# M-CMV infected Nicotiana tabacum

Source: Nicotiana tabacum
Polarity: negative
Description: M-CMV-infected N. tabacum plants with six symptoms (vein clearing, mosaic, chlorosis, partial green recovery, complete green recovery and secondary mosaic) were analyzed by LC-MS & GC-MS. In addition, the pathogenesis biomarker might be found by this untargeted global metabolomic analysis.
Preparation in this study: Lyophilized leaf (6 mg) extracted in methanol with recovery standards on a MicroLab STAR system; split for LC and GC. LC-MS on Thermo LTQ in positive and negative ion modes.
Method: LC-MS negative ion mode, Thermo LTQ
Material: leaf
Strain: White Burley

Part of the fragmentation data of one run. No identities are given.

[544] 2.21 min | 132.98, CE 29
131.85	2
132.91	100

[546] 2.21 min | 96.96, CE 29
52.76	2
96.77	100

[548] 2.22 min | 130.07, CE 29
84.83	2
85.90	1
110.94	1
129.91	100

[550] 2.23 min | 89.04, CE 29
87.90	27
88.91	100

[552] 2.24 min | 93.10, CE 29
72.92	1
92.76	100

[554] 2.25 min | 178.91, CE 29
86.78	4
88.72	32
100.85	9
106.17	4
106.89	5
112.86	10
116.90	5
118.76	36
130.87	17
132.94	25
134.09	25
134.75	95
135.78	8
142.90	70
148.90	14
150.00	2
150.93	2
158.84	5
160.94	100
161.89	3
162.85	2
178.88	6

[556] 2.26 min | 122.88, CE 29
77.78	8
102.04	2
104.04	5
104.95	5
122.94	100

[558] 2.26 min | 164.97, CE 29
60.72	3
71.83	4
73.25	3
73.90	8
74.89	10
86.74	3
92.88	6
99.96	3
100.83	6
101.86	12
102.88	6
119.91	4
120.90	10
131.91	3
133.01	7
135.89	7
136.94	37
146.87	100
147.82	9
148.78	16
149.79	3
164.92	13

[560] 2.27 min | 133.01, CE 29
132.85	100

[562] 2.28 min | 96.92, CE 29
52.72	2
96.66	100

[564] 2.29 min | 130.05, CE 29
84.75	2
85.86	1
129.91	100

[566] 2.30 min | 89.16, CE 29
70.88	1
88.84	100
